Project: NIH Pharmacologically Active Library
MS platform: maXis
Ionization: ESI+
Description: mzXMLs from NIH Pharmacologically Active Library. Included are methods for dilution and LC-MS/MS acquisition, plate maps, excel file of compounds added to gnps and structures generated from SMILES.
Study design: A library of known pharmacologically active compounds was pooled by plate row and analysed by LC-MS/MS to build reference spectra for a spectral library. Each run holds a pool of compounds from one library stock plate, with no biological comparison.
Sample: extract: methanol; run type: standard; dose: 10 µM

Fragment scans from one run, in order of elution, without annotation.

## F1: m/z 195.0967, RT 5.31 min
54.039 283
95.048 999
111.060 331
114.953 175
121.028 500
121.071 324
123.044 155
132.029 351
133.048 290
134.056 290
138.960 290
142.067 290
148.941 310
149.061 243
150.051 135
151.062 331
174.966 290

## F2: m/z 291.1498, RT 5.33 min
103.058 775
136.817 999
138.824 689
152.078 844
160.135 620
165.018 672
165.878 586
183.112 741
186.094 913
187.066 672
187.107 638
194.988 810
215.922 517
234.076 534
249.135 758
261.139 500
272.146 586
277.127 930

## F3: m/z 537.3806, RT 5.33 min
91.055 861
133.062 534
133.083 637
134.991 586
145.008 517
209.265 482
209.942 586
212.142 482
279.102 637
291.154 551
310.055 603
325.010 999
369.208 551
386.889 637
396.366 603
399.809 637
405.131 913
410.860 706

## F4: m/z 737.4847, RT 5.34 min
124.121 836
129.983 727
156.945 890
211.143 945
260.920 727
262.924 945
291.150 872
306.870 999
314.105 872
322.368 727
380.107 981
385.165 799
437.186 727
501.790 781
507.868 926
537.398 945
543.981 781
552.019 745

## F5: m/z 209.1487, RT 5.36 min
94.077 341
97.964 310
101.043 391
101.958 267
105.069 310
109.109 279
132.049 285
135.080 292
137.052 348
138.068 279
153.089 540
161.096 652
164.093 329
167.113 341
175.992 416
179.105 999
194.000 348
194.124 534

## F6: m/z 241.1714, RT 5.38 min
109.105 372
116.056 474
118.928 339
131.074 372
145.091 330
163.113 254
165.094 296
170.097 449
171.103 999
173.941 474
176.927 322
183.085 322
184.111 330
185.121 398
197.111 406
207.030 339
209.109 305
224.124 288

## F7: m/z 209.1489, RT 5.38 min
105.067 494
110.973 494
112.913 599
121.097 505
121.988 452
128.937 389
128.986 379
138.967 494
142.079 421
144.060 747
146.823 400
149.067 526
156.972 452
179.101 484
180.110 536
193.116 442
194.133 400
209.152 999

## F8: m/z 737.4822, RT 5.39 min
158.968 520
267.135 354
303.844 385
304.114 458
389.249 333
392.420 343
418.170 395
437.196 999
438.202 624
472.716 500
506.101 416
506.334 375
521.276 468
537.390 343
538.392 427
573.376 333
605.165 333
639.688 489

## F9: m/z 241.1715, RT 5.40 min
97.991 538
119.088 593
133.064 417
144.081 494
156.079 999
158.095 428
161.996 439
170.075 472
170.966 494
171.101 736
172.110 461
184.116 417
194.099 538
203.066 472
221.893 549
223.121 988
232.990 428
241.172 494

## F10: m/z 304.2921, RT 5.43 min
85.053 224
90.974 168
91.055 533
92.055 205
120.079 183
144.067 164
146.093 168
160.117 276
188.140 157
202.876 157
207.882 205
212.078 160
212.237 999
213.245 336
215.808 157
223.153 157
245.897 168
259.052 149

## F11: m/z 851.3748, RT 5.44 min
175.037 274
248.905 196
336.108 206
337.100 999
386.176 220
437.193 651
438.193 504
486.051 191
509.811 211
537.393 206
538.381 255
554.419 206
563.846 191
674.321 215
760.217 250
807.964 196
808.006 338
808.975 230

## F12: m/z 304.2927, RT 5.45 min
91.057 540
92.063 320
135.042 226
143.910 232
149.043 283
154.075 283
184.859 220
191.141 239
212.239 999
216.985 245
232.860 358
243.170 289
244.165 220
245.201 270
268.886 264
272.034 239
288.108 264
288.152 245

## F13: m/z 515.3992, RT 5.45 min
78.078 382
91.061 325
115.021 398
143.016 999
144.017 333
148.063 333
160.070 349
223.063 341
230.204 366
232.022 333
234.094 333
251.156 374
265.200 447
287.794 414
305.053 390
337.167 382
401.231 333
497.230 333

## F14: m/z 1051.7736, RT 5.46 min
107.966 82
241.949 91
289.170 66
309.148 59
437.201 59
442.068 65
456.263 63
461.037 60
532.777 67
536.049 72
537.392 999
537.483 60
538.396 408
539.388 151
539.439 60
540.388 66
543.605 67
819.740 70

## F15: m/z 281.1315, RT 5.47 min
93.070 338
103.058 299
105.027 252
105.070 669
112.966 307
120.994 291
133.065 999
134.071 315
135.039 181
146.102 425
170.925 157
179.004 378
189.940 338
196.093 150
226.121 346
248.993 142
251.111 244
264.093 63

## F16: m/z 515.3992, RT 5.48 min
46.982 301
76.088 389
104.999 309
133.069 661
143.017 999
189.033 309
190.014 309
195.984 330
201.930 309
202.026 309
203.023 397
209.025 441
243.071 382
307.079 330
317.181 360
337.101 338
395.458 301
489.207 345

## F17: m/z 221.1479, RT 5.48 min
85.029 735
91.053 382
95.083 450
101.947 362
105.941 441
111.078 382
121.064 950
123.040 999
123.116 431
133.014 392
137.093 450
142.892 490
149.047 450
160.985 411
161.096 470
179.102 470
191.003 490
207.022 392

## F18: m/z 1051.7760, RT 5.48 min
136.078 65
236.886 47
357.109 52
386.020 57
437.197 107
501.441 53
537.391 999
537.479 49
538.281 46
538.395 339
539.388 69
540.405 52
613.892 49
659.932 45
720.047 50
723.924 44
792.906 53
843.022 50

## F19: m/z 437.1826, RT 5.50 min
133.066 999
135.085 265
151.075 444
202.100 302
210.961 284
211.033 376
224.048 395
226.942 302
231.998 296
253.166 296
259.953 271
275.085 308
311.925 284
328.882 296
336.163 271
340.328 302
362.045 314
374.119 271

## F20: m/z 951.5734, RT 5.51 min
124.905 71
243.096 100
303.119 121
313.195 92
338.147 72
418.663 76
435.180 100
437.192 999
438.201 243
438.751 94
440.195 98
537.399 248
538.382 85
539.385 103
539.838 85
653.983 100
786.049 76
806.883 72

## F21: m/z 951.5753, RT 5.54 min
259.116 215
281.033 200
293.174 180
323.173 250
435.171 275
436.176 325
437.193 599
440.296 235
455.077 205
462.097 175
481.086 260
537.389 999
537.434 170
538.386 335
539.393 230
549.034 190
574.106 175
835.543 180

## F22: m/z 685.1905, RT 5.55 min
190.080 128
298.033 269
300.029 130
335.375 117
340.072 110
353.111 159
353.146 219
354.099 999
355.095 117
356.097 342
357.101 102
365.120 112
409.373 107
411.990 110
438.539 138
494.788 110
545.012 133
683.417 128

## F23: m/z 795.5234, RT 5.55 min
226.954 740
279.102 999
300.071 840
415.854 859
420.992 599
425.804 879
455.553 879
535.851 699
537.409 799
563.091 640
564.778 740
579.201 719
579.426 659
579.843 640
592.560 680
635.748 759
708.060 599
779.902 640

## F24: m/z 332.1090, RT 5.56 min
95.049 304
98.973 251
105.035 251
120.064 251
123.041 357
133.108 309
135.820 270
154.017 999
156.014 613
156.083 265
171.060 251
199.033 265
205.028 261
212.077 314
213.078 618
219.039 304
247.040 270
276.056 685

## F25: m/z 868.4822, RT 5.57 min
221.947 20
354.095 24
359.988 22
384.247 21
387.088 21
394.877 23
429.096 22
438.414 23
462.850 26
531.772 21
534.285 21
537.393 999
538.396 351
539.238 21
539.400 134
540.393 44
541.387 23
630.830 24

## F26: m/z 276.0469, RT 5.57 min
119.049 546
147.050 505
148.041 391
154.011 515
162.126 422
167.057 463
185.924 402
186.087 433
186.117 474
190.155 628
192.017 412
194.036 453
201.131 422
225.033 443
230.194 999
231.767 700
232.101 422
254.069 556

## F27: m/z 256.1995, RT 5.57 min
105.066 225
116.939 143
119.941 118
127.003 109
128.064 123
131.068 200
156.085 185
170.096 503
171.102 999
172.106 178
184.112 308
185.113 197
199.134 133
211.132 123
234.942 106
235.751 138
242.057 111
251.717 126

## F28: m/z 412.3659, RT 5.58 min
98.064 572
102.089 718
107.081 475
119.085 524
123.116 495
127.955 534
128.061 446
133.063 737
134.063 824
161.898 495
163.994 475
184.172 417
195.088 679
202.109 456
216.255 504
255.228 999
266.155 495
302.043 466

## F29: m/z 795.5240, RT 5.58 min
71.973 555
133.984 500
158.976 999
195.080 513
220.928 541
226.954 513
231.107 694
234.957 527
345.863 569
382.980 485
441.855 527
451.543 513
469.253 500
483.909 707
537.383 513
538.404 485
578.718 513
614.840 666

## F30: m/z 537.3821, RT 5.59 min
109.086 82
208.928 88
219.950 84
230.004 106
234.993 106
267.196 79
280.920 82
298.057 84
324.777 84
332.001 80
341.884 80
357.007 102
369.212 143
389.929 95
397.269 80
409.965 91
445.204 82
537.390 999

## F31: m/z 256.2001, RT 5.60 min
99.082 319
102.967 352
130.999 270
131.072 368
144.986 287
156.075 442
157.074 213
171.103 999
171.826 164
184.118 336
185.118 385
186.057 327
186.109 410
194.985 360
203.915 426
211.126 360
240.157 164
254.186 262

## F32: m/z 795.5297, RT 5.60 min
283.180 666
306.204 832
367.298 944
390.204 740
400.178 666
418.854 648
421.114 703
496.817 999
498.140 629
537.373 814
589.149 814
638.964 684
644.303 851
650.628 758
650.730 870
659.165 740
675.226 777
700.201 980

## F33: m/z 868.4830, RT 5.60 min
107.964 384
190.108 428
291.167 339
337.116 357
347.196 401
354.237 348
375.966 330
378.122 357
391.156 348
491.256 339
537.385 535
538.395 999
539.561 437
602.295 392
621.729 401
669.389 366
711.713 339
829.949 535

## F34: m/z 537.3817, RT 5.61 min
45.955 692
111.116 568
119.082 568
134.058 615
180.959 568
202.998 999
249.182 645
279.138 568
289.088 737
289.945 661
294.914 645
365.139 692
370.207 814
425.927 630
428.956 630
475.217 599
501.808 630
534.432 722

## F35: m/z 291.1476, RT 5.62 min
105.015 242
147.110 223
151.970 228
173.131 238
175.082 209
177.094 310
188.082 238
190.940 267
192.111 267
202.089 213
203.105 461
208.922 252
220.135 209
233.152 417
244.933 271
249.188 999
250.187 432
252.059 233

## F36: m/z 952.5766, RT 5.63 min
122.059 87
280.300 97
309.897 102
345.111 143
349.183 97
405.239 130
406.960 91
437.192 999
437.365 111
438.194 446
458.063 100
526.506 108
537.393 942
538.398 379
539.049 111
539.398 217
748.349 139
751.134 89

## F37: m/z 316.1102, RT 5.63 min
114.015 400
119.885 391
124.990 426
131.084 382
142.074 391
145.065 434
163.011 504
187.108 999
197.125 356
202.103 382
204.908 382
213.109 460
213.138 356
216.990 478
252.998 417
259.257 460
260.063 391
266.141 391

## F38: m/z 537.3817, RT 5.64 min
134.993 964
135.113 827
151.017 895
158.916 809
175.035 671
192.072 706
243.087 758
310.149 706
327.855 895
328.792 861
340.186 827
357.192 723
386.478 706
397.766 706
437.311 706
476.016 792
533.338 758
534.363 999

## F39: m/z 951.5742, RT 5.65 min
107.966 106
252.084 106
265.843 117
276.882 117
287.116 120
303.820 117
307.669 117
424.167 133
437.193 973
438.199 497
532.143 112
537.396 999
538.405 271
539.368 173
539.403 114
553.399 101
581.954 112
642.794 117

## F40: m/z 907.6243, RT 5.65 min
230.823 171
248.102 139
391.160 155
409.751 129
454.508 168
463.082 119
513.729 122
515.571 129
537.391 999
538.400 310
539.393 260
593.816 139
596.739 119
625.766 155
626.309 132
653.068 122
860.262 129
904.058 129

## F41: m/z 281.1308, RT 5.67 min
104.048 489
105.069 593
132.049 531
133.106 437
136.136 395
144.984 448
149.021 999
167.919 520
170.051 437
178.108 427
181.109 541
183.077 479
193.086 448
193.114 395
239.069 541
240.073 583
242.900 416
243.139 489

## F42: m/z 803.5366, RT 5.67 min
138.850 35
209.118 38
233.090 45
289.147 47
384.871 45
469.330 44
469.360 33
478.952 35
484.026 34
505.086 33
537.392 999
538.396 494
539.391 199
539.483 58
540.396 41
562.038 34
650.903 36
686.313 34

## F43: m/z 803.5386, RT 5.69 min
134.998 26
274.169 24
276.124 31
298.972 28
301.839 28
334.177 26
369.193 38
385.285 24
469.270 31
479.200 34
487.993 25
523.473 26
537.394 999
538.392 234
538.569 25
539.389 147
542.482 34
606.611 25

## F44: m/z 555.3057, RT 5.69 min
121.995 314
123.028 356
149.843 314
172.908 280
177.026 251
178.039 300
233.086 307
245.953 265
263.198 272
277.183 293
285.082 272
289.155 999
290.160 251
292.108 251
323.086 342
388.437 265
441.880 307
464.783 286

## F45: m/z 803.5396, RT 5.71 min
178.039 82
234.204 90
273.102 70
289.163 81
291.187 82
403.318 88
463.488 88
464.685 81
489.850 84
537.394 999
537.746 92
538.398 808
539.384 132
597.294 75
610.785 79
626.866 97
629.739 77
641.673 77

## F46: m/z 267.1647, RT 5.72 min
57.958 236
77.917 127
92.059 198
98.986 999
121.027 166
134.942 148
137.115 109
153.089 117
162.194 60
166.060 162
169.880 18
173.133 106
183.101 155
189.162 117
222.995 109
234.948 145
237.131 180
239.115 64

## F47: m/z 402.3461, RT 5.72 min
102.086 142
165.816 189
180.956 211
184.107 145
193.246 218
209.112 156
219.932 167
226.091 153
242.166 174
247.917 182
251.099 182
253.042 153
274.891 200
283.263 999
284.268 567
324.214 167
331.215 174
341.122 156

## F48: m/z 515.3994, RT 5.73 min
61.045 153
89.004 188
104.997 153
115.022 452
123.112 168
133.035 241
143.016 999
144.021 199
156.985 168
194.086 218
250.182 161
277.170 210
279.840 168
297.065 165
309.193 161
340.865 241
404.867 165
413.916 199

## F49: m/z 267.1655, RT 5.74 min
49.927 194
98.965 272
98.985 999
107.085 183
126.949 139
138.981 355
155.045 205
166.866 166
179.084 216
180.119 55
186.111 244
195.088 261
196.110 189
197.106 239
205.895 222
216.991 178
227.104 233

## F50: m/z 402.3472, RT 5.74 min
105.058 260
168.955 240
173.078 253
175.145 333
181.087 240
195.096 233
229.190 326
237.113 240
246.090 246
282.139 286
283.153 313
283.256 999
284.269 326
316.169 273
340.953 293
341.236 273
358.152 246
383.939 240

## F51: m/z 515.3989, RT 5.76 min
88.997 225
105.004 445
107.968 220
115.024 270
116.024 225
141.023 215
143.016 999
145.017 375
161.020 220
187.921 230
201.961 245
227.149 225
230.255 255
250.172 240
309.001 230
316.179 235
346.288 245
463.300 240

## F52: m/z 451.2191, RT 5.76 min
101.047 535
107.966 408
185.135 718
200.908 464
230.971 999
263.863 648
267.191 408
275.747 690
285.889 718
288.882 746
323.233 493
335.142 676
341.225 464
359.249 464
428.313 422
447.694 493
448.301 577
448.341 535

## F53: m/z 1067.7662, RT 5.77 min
162.014 263
309.988 344
313.182 425
314.179 243
317.189 283
358.951 344
428.441 331
527.023 324
537.386 493
537.737 310
552.411 257
553.386 999
554.377 398
555.406 324
556.385 290
654.671 270
769.619 297
829.709 283

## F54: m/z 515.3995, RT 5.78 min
89.016 144
96.948 183
103.927 122
105.003 125
115.021 278
133.032 214
140.110 144
143.015 999
144.012 125
145.014 133
179.057 139
205.099 119
248.927 153
262.143 150
318.868 136
346.329 164
371.165 130
508.096 139

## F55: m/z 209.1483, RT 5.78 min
66.021 392
91.055 482
92.063 392
133.101 392
137.137 428
139.120 384
149.026 392
150.106 955
151.054 410
161.094 874
164.077 446
165.064 384
166.050 419
179.105 865
179.148 419
180.106 749
193.122 410
194.129 999

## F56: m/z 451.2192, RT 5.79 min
119.082 655
130.890 606
175.148 671
216.929 557
230.944 770
250.182 720
266.908 590
287.166 573
294.040 704
296.990 999
301.884 590
307.083 671
313.196 770
325.161 622
341.234 688
386.231 638
410.485 671
449.199 720

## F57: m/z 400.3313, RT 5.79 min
119.084 842
152.941 881
160.957 744
165.916 862
200.961 725
214.911 744
230.056 685
243.177 999
257.130 783
264.125 999
271.139 940
284.253 764
286.192 960
290.909 803
299.950 940
315.207 823
358.133 920
362.974 705

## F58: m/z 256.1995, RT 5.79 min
63.049 137
67.063 169
118.993 147
129.061 134
145.060 144
156.084 290
158.091 134
158.116 134
159.104 137
161.078 134
171.104 999
172.109 297
173.117 255
179.081 137
183.913 144
184.111 501
237.079 150
245.049 191

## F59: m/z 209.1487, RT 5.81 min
76.097 504
91.076 476
93.068 570
109.101 532
110.103 458
122.103 523
123.115 486
131.075 411
136.082 401
137.085 476
151.047 439
151.112 430
165.128 448
179.109 999
184.037 430
185.078 532
193.121 411
209.152 812

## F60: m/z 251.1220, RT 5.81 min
87.885 171
91.057 252
94.857 175
98.979 194
103.056 203
105.070 230
107.079 166
132.125 171
132.927 194
133.067 999
134.065 185
180.082 194
193.117 162
197.117 220
200.014 166
229.094 171
235.131 239
241.037 166
